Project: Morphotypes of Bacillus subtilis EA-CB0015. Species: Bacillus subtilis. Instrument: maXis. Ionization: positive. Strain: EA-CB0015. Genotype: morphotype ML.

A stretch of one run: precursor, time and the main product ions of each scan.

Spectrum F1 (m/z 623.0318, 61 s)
125.9929/9
247.9253/7
287.9442/6
289.9409/8
311.9437/8
331.9539/15
351.9587/8
353.9560/7
373.9641/6
393.9700/36
395.9633/8
413.9752/18
415.9721/21
455.9845/26
457.9767/9
475.9930/27
477.9890/46
539.9418/7
540.0032/100
541.0110/15
558.0151/36
623.0314/62

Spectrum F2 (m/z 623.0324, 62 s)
274.9291/4
287.9474/5
289.9458/7
290.9269/6
331.9529/11
333.9474/5
351.9590/10
353.9556/4
393.9702/19
413.9753/15
415.9707/14
416.9567/4
455.9861/20
457.9817/7
475.9926/23
477.9889/40
478.9902/6
540.0061/94
541.0052/12
558.0173/29
559.0139/5
623.0325/100

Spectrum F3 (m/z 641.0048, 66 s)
277.9737/8
318.0761/8
340.8889/8
391.8843/7
400.7935/8
419.9928/8
518.0007/12
518.9944/8
520.9776/7
552.0104/8
572.4180/8
577.0520/9
581.8787/7
582.0242/17
602.0229/100
603.0264/14
606.5011/7
609.8917/9
638.9899/9

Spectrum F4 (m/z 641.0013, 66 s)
232.9651/7
234.1086/10
285.9541/9
309.9537/9
465.8035/9
472.9060/8
477.0204/7
479.7136/8
517.9899/7
561.9852/8
582.0189/9
601.9324/7
602.0265/100
603.0417/24
604.0311/12
617.9731/9
622.0325/11

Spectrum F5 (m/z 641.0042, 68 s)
190.0555/7
198.0807/6
238.9259/6
267.0588/5
409.9822/6
517.9954/6
540.7026/5
558.0236/6
582.0190/12
601.9258/9
602.0267/100
603.0302/18
604.0212/8
605.0436/7
622.0513/6
640.9996/6

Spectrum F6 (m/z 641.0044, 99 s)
225.9663/7
457.9009/9
476.0093/9
521.9936/8
539.9987/14
582.0141/9
599.3987/7
601.9610/10
602.0220/100
603.0330/12
621.8391/9
622.0362/11
637.9833/11

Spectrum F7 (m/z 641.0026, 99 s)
328.1087/6
329.0001/6
372.1640/7
393.9862/6
397.0208/7
454.0008/7
501.9290/7
517.9957/5
582.0211/6
601.9211/6
602.0236/100
603.0245/13
604.0055/6
604.0428/6
619.9711/6
635.9779/9

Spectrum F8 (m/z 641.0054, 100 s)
183.1473/6
315.1801/6
421.8398/5
470.4976/7
501.0099/5
520.9066/6
540.0017/10
562.0113/10
582.0207/12
585.2379/5
602.0203/100
603.0342/14

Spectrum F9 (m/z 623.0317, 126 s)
125.9939/5
269.9352/5
287.9457/5
289.9431/5
290.9258/4
331.9516/12
333.9497/4
351.9597/10
353.9555/5
373.9604/5
393.9680/23
395.9668/5
413.9752/17
415.9705/14
455.9853/20
457.9817/7
475.9924/25
477.9884/39
540.0056/100
541.0098/13
558.0158/35
623.0319/95

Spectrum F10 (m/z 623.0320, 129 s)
287.9460/3
289.9428/6
329.9567/4
331.9523/11
333.9493/4
349.9629/4
351.9586/8
353.9561/4
373.9632/4
393.9689/22
395.9670/4
413.9756/15
415.9708/14
455.9864/20
457.9817/7
475.9934/23
477.9886/36
540.0053/100
541.0074/12
558.0168/30
559.0179/4
623.0319/91

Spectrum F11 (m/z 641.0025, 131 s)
264.8513/5
332.2267/5
340.2136/5
351.9225/4
417.9214/5
445.0055/5
454.8507/4
455.9916/11
456.9762/6
518.0043/10
520.0148/5
540.0260/6
580.7737/4
582.0100/7
602.0250/100
602.9689/5
603.0283/9
641.0066/8

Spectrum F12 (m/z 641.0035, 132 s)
248.9753/9
290.0177/10
460.8424/10
538.8487/7
540.0014/19
552.7630/9
582.0177/15
583.0095/15
602.0246/100
603.0178/29
622.0683/9
640.9977/16

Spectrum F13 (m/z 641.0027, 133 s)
206.0308/5
245.9236/6
248.9860/5
351.9589/8
402.9669/7
420.8724/6
434.9648/5
447.6954/6
455.9916/5
471.0886/6
540.0015/7
542.0045/5
562.0291/6
576.8091/5
582.0092/5
602.0193/100
603.0103/10

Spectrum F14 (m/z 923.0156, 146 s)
226.0261/4
301.0108/3
301.0718/100
302.0776/16
303.0678/5
923.0178/27

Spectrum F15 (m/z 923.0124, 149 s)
146.0715/3
301.0723/100
302.0746/21
303.0734/9
790.0011/4
923.0133/27

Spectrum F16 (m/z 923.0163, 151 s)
301.0724/100
302.0742/23
303.0657/4
923.0162/14

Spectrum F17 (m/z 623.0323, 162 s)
269.9359/4
287.9480/4
289.9425/6
290.9258/5
291.9370/4
331.9506/13
333.9488/5
351.9597/8
353.9548/4
373.9621/5
393.9698/24
413.9757/14
415.9713/14
455.9864/22
457.9837/8
475.9930/24
477.9885/36
540.0048/100
541.0103/11
558.0156/37
559.0163/5
623.0320/92

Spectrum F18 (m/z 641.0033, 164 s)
272.8602/6
290.9449/8
324.1536/6
328.1695/5
331.9542/5
368.9887/7
373.9575/7
395.9804/6
407.2609/5
412.1470/6
433.9715/6
445.0784/6
453.1935/5
518.9391/5
524.8664/5
540.0040/12
582.0276/11
599.9572/6
601.9459/6
602.0224/100
603.0255/6
628.7935/6

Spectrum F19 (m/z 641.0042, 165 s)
148.0624/9
186.0795/8
233.0797/7
247.9688/7
303.2303/7
350.0043/7
408.0489/7
436.8567/8
455.9829/15
473.2059/7
518.0047/7
538.0080/13
540.0098/9
562.0176/10
582.0053/9
582.9962/10
602.0212/100
603.0410/23
604.0178/7
619.9742/7
631.5281/8
637.9855/12

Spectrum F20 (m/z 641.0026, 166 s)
136.0626/5
227.1781/6
262.1759/6
313.0273/5
351.9727/5
415.9937/6
434.0017/7
435.9843/6
447.8493/6
455.9805/9
457.3272/5
517.9940/7
518.0399/6
540.0121/10
582.0198/11
583.0054/6
601.8210/6
601.9438/7
602.0251/100
603.0262/9
622.0292/8
637.9813/9

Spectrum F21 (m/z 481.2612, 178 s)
114.0936/5
124.0734/3
129.1048/7
140.9986/3
142.0810/4
146.0091/5
150.9797/4
176.0760/7
178.1117/4
180.0852/5
184.1132/4
186.9231/4
206.9501/4
213.0822/4
218.0362/4
222.1100/4
284.9935/4
290.8897/4
310.1495/5
371.0628/4
377.1516/4
481.2607/100

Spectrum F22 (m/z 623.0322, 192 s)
287.9471/5
289.9427/8
290.9272/4
331.9527/13
333.9475/4
351.9583/9
353.9547/4
373.9618/4
393.9702/22
395.9660/5
413.9756/17
415.9712/14
455.9865/23
457.9847/7
475.9936/23
477.9889/39
478.9847/4
540.0058/100
541.0100/12
558.0165/35
559.0190/5
623.0325/90

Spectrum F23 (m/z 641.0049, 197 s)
102.0396/6
147.1178/5
309.9339/5
351.9551/5
421.9787/5
455.1239/5
456.9803/5
462.9592/5
477.9836/6
519.9963/6
540.0067/6
582.0063/15
601.9360/11
602.0211/100
603.0284/19
604.0527/5
622.0474/5
637.9745/10

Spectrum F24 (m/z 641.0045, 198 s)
103.0086/8
187.0969/6
284.1246/5
289.9549/5
348.8551/6
360.1994/5
385.1483/7
455.9933/6
518.0015/15
540.0041/8
562.0053/6
562.0430/7
601.9625/11
602.0241/100
603.0408/10
622.0318/8
637.9621/7

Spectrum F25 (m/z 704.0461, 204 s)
102.9753/6
313.0833/6
317.0274/5
319.0601/6
509.9072/6
533.7032/6
602.0179/21
605.3314/5
611.2101/6
611.9654/8
622.0191/6
643.9534/6
644.0129/100
645.0208/9
685.9918/7

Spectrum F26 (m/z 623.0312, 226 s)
269.9363/4
289.9408/7
290.9278/5
291.9397/4
329.9576/5
331.9534/13
333.9489/4
351.9595/9
353.9567/5
393.9695/23
395.9634/4
413.9768/14
415.9726/14
455.9860/21
457.9815/6
475.9912/23
477.9878/39
478.9858/5
540.0050/100
541.0088/12
558.0159/32
623.0325/93

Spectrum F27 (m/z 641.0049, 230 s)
144.0814/6
202.1047/6
256.0904/6
261.0468/7
297.1218/5
318.9534/5
371.9843/6
396.7187/6
425.2165/6
426.0194/6
517.9987/6
519.9966/7
540.0082/9
540.1915/7
587.0551/7
601.9003/6
601.9512/19
602.0246/100
603.0210/15
622.0227/9
631.0082/6
637.9566/8

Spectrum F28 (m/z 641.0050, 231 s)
125.9947/6
207.1113/6
255.9232/7
278.0894/6
280.8853/6
393.9751/6
442.1305/7
456.9846/7
458.1036/6
492.9503/5
498.7597/6
518.0001/7
520.8538/5
540.0020/7
541.0052/7
542.0066/11
573.8887/6
582.0275/10
601.9374/12
602.0264/100
603.0272/8
622.0269/8

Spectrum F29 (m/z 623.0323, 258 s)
125.9943/4
269.9369/5
289.9412/7
291.9390/5
331.9525/13
333.9484/4
351.9586/9
353.9551/5
373.9636/5
393.9692/24
395.9638/4
413.9763/15
415.9715/16
455.9849/18
457.9836/6
475.9938/23
477.9884/38
478.9871/4
540.0059/100
541.0093/12
558.0165/32
623.0319/85

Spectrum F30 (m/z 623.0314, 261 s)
287.9486/4
289.9426/8
290.9288/4
329.9560/4
331.9517/13
351.9579/8
353.9528/4
373.9659/5
393.9697/23
395.9671/5
413.9741/16
415.9719/16
455.9876/21
457.9785/5
475.9937/26
477.9879/38
478.9839/4
540.0063/100
541.0071/11
558.0152/32
559.0157/4
623.0326/88

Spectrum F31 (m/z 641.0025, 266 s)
123.0836/13
129.0986/11
154.0322/13
181.0298/12
224.0487/12
315.2074/14
323.1462/10
343.1458/12
356.0250/12
408.8924/10
414.9713/11
421.9918/12
487.2297/11
488.8011/10
602.0261/100
602.9871/11
603.0382/20
622.0247/14
637.9688/17
638.2425/12
640.9999/11

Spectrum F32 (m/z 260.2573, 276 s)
102.0962/12
106.0919/12
107.0938/5
117.0701/5
121.1015/6
139.0884/4
170.9638/4
173.0186/6
177.0015/5
180.0213/5
181.0250/5
185.9830/4
216.2280/10
219.0144/5
242.2123/6
242.2502/16
243.2456/6
246.8784/4
260.2574/100

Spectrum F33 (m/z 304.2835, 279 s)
137.0627/5
157.0525/5
171.0243/5
173.1033/6
212.9197/6
212.9522/5
213.0309/7
219.1688/8
230.0647/5
236.0983/6
239.1016/6
240.2248/5
242.2474/100
243.2415/10
244.0133/5
247.0775/7
248.9223/6
286.2675/10
289.1051/5
297.1104/5
304.2816/50

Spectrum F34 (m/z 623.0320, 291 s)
287.9477/6
289.9424/7
290.9267/5
329.9564/5
331.9530/14
333.9482/5
351.9591/7
373.9655/5
391.9739/5
393.9692/22
395.9648/4
413.9759/15
415.9713/12
455.9857/17
457.9794/5
475.9928/21
477.9886/39
478.9861/7
540.0048/100
541.0114/10
558.0171/32
623.0311/92

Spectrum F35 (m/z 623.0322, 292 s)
287.9496/5
289.9438/7
291.9363/6
311.9449/4
331.9517/12
333.9482/5
351.9596/7
352.9454/4
353.9527/4
393.9701/22
413.9750/12
415.9717/14
455.9881/22
457.9818/5
475.9941/24
477.9893/40
478.9852/4
540.0062/100
541.0107/13
558.0170/33
559.0211/4
623.0336/90

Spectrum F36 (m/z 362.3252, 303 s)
102.0968/4
132.1043/16
146.1186/14
194.1415/3
212.2398/7
256.2617/46
257.2603/8
300.2878/100
301.2965/18
344.3069/3
362.3235/89

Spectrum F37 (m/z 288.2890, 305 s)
106.0953/10
118.1283/6
123.9713/6
183.1258/7
200.1984/5
205.2491/6
219.0288/5
226.2511/100
227.2537/16
228.2357/5
241.1567/8
241.2316/6
242.1624/5
242.2453/38
260.9135/6
270.2815/13
271.2959/7
288.2871/52

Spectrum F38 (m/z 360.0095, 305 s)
102.0944/6
121.1037/4
132.1053/11
146.1200/8
153.0604/3
155.1095/4
212.2129/4
212.2373/12
222.9439/6
223.0989/3
238.2495/5
251.8764/3
256.2238/4
256.2622/72
257.2661/6
261.0593/3
268.0510/3
269.1860/4
300.2895/100
301.2910/12
343.1631/4
344.3157/7

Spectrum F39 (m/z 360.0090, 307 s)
97.9939/4
132.1055/4
145.9449/5
146.1226/6
177.0371/6
199.0548/4
212.2377/68
218.8885/5
219.0229/4
240.2363/4
243.9195/5
256.2618/61
264.1038/4
265.7339/4
274.1096/4
300.2897/100
301.2905/11
306.8835/4
313.9939/4
316.1521/5
316.8788/4
341.0175/5

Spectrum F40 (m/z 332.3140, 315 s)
102.1020/12
107.0511/5
107.0899/7
136.0805/5
140.0074/6
182.9934/5
191.1042/6
199.0291/5
201.0149/5
206.1678/6
216.0933/5
216.9053/5
247.0865/7
248.9330/5
256.2595/6
270.2765/100
271.1819/6
271.2852/27
286.2825/7
289.0634/6
314.3213/6
332.3133/73

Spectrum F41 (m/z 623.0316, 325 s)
125.9954/4
287.9480/5
289.9434/6
290.9259/6
291.9397/4
331.9516/13
351.9595/11
353.9564/6
393.9700/28
395.9636/4
413.9765/17
415.9720/16
455.9851/22
457.9793/7
475.9940/24
477.9892/43
478.9904/5
540.0059/100
541.0080/13
558.0155/38
559.0178/4
623.0327/87

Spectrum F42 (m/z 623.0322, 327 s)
269.9350/5
287.9443/5
289.9425/9
290.9258/5
311.9450/6
331.9506/13
333.9472/6
351.9594/11
353.9545/5
393.9689/22
395.9648/5
413.9757/13
415.9714/15
455.9853/20
457.9825/8
475.9923/27
477.9882/41
478.9861/5
540.0052/100
541.0106/12
558.0164/36
623.0315/98

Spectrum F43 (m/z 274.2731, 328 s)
102.0943/8
106.0887/11
107.0893/6
151.0838/5
158.9284/4
163.0161/5
172.0232/5
187.0451/5
191.0064/5
206.9847/7
212.2378/9
230.2489/7
243.9432/5
254.2436/6
256.2614/20
274.2718/100

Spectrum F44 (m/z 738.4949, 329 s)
324.2804/6
437.1924/100
438.1933/22
439.1988/11

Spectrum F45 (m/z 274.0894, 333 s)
96.0844/100
97.0959/17
102.0959/21
106.0947/27
110.1019/26
124.1167/19
138.1314/18
139.1368/77
140.0148/18
140.1445/95
141.1491/24
172.1147/38
186.1124/20
193.9191/18
199.9550/19
212.8797/17
214.9846/19
230.2542/24
251.1134/17
256.2644/91
257.2663/29
272.2481/23

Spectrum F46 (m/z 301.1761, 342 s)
96.9998/34
102.0948/43
105.0743/40
106.0887/32
129.9418/24
160.0892/32
167.9995/38
176.1194/29
207.1093/24
209.0360/28
229.1299/23
230.2415/31
232.9489/28
240.2740/27
241.0402/32
241.8835/31
258.2783/25
284.2944/100
296.9565/29
297.1031/25
298.0301/25
299.2728/23

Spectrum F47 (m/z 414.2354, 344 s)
119.0889/11
120.0853/4
132.1047/6
214.9964/4
229.0316/4
232.9565/5
245.1109/5
247.0800/4
247.9390/4
316.8274/5
329.1661/10
331.1339/4
331.2164/8
335.0875/4
335.1468/7
353.1782/6
353.2173/4
372.1328/6
376.1087/5
396.2253/25
397.2280/9
414.2322/100

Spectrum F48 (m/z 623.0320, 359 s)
125.9934/4
269.9355/5
287.9469/7
289.9426/6
290.9246/5
329.9581/6
331.9532/13
351.9581/11
353.9557/7
393.9697/28
395.9680/5
413.9762/17
415.9698/11
455.9847/23
457.9803/8
475.9918/26
477.9889/41
540.0056/100
541.0094/13
558.0166/34
602.0267/4
623.0315/90

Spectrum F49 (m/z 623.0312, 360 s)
269.9378/4
287.9460/6
289.9420/7
290.9279/7
291.9391/4
311.9473/4
331.9525/11
351.9566/9
353.9528/5
373.9616/6
393.9687/23
413.9779/16
415.9713/14
455.9859/18
457.9843/6
475.9925/25
477.9884/38
478.9823/6
540.0057/100
541.0068/11
558.0162/31
623.0320/82

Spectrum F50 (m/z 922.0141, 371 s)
133.0183/3
214.1640/4
262.1194/2
375.9579/4
425.0489/3
449.8676/3
510.7839/4
514.7714/3
571.0533/3
581.1657/4
611.2033/3
644.0086/5
664.0975/3
886.9273/3
922.0200/100

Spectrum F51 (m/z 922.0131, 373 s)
176.8783/3
207.0589/3
210.9693/3
216.0976/4
248.0617/3
276.1576/4
283.2597/3
407.8324/3
451.3004/3
565.9683/3
629.0669/4
642.0928/3
643.9521/6
644.0114/29
735.7884/3
790.0149/5
887.0777/3
922.0126/100

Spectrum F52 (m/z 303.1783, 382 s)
106.0901/5
121.0144/10
122.0173/8
123.0147/5
137.0102/4
138.0076/6
152.8998/3
155.0206/38
156.0158/5
156.9948/9
157.0189/4
165.9794/25
166.9824/6
171.0158/100
172.0175/15
173.0125/8
219.0876/5
219.9959/4
221.1024/10
237.0965/18
238.0939/4
300.9895/7

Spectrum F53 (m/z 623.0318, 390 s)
269.9357/5
287.9467/5
289.9432/6
291.9388/6
331.9522/13
333.9489/5
351.9594/10
373.9632/5
391.9740/5
393.9683/21
413.9755/14
415.9715/13
455.9881/20
457.9796/5
475.9933/24
477.9887/41
478.9845/5
540.0054/100
541.0095/10
558.0153/35
559.0222/5
623.0314/94

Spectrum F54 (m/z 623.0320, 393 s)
289.9422/8
291.9356/5
311.9475/5
329.9577/5
331.9522/16
351.9597/11
352.9424/6
353.9553/5
373.9669/6
393.9694/27
413.9753/17
415.9716/18
455.9858/24
457.9806/8
475.9939/28
477.9899/39
478.9841/5
540.0063/100
541.0065/12
558.0163/35
559.0165/6
623.0329/84

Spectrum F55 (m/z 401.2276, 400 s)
102.0962/6
340.3546/100
341.3579/20
384.3749/6
401.2269/6

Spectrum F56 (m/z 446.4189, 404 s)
102.0933/5
123.1190/4
132.1006/10
146.1207/5
147.1239/5
169.1053/4
176.9927/5
194.1394/5
195.0030/6
215.0206/4
219.8848/4
255.2480/4
325.2080/4
339.1791/5
340.3132/4
340.3572/13
341.3642/5
384.3267/8
384.3851/91
385.3842/33
443.3304/8
446.4165/100

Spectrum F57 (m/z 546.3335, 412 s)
263.0474/12
319.1091/38
320.1141/6
375.1707/100
376.1744/20
431.2352/17
432.2392/4
509.2826/3

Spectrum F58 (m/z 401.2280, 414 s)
105.9872/7
111.0107/11
115.9624/5
129.0223/7
134.9823/5
135.9697/5
139.0065/8
156.9997/7
157.0225/7
168.0040/8
185.0848/5
227.9408/5
253.1341/7
317.2086/5
340.3646/10
354.2294/8
355.0326/5
355.9442/7
365.2372/5
372.2435/9
399.3055/7
401.2272/100

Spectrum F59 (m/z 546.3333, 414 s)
263.0445/7
319.1056/39
320.1075/8
375.1709/100
376.1760/21
377.1869/4
431.2313/19
432.2444/4
487.2942/8
488.2953/3
509.2751/4

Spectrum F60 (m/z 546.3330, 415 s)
112.0937/3
164.0401/3
263.0432/16
319.1083/39
320.1124/6
375.1087/4
375.1701/100
376.1725/30
393.1797/3
416.2081/4
431.2307/26
432.2431/4
433.2376/3
487.3000/7
509.2741/8
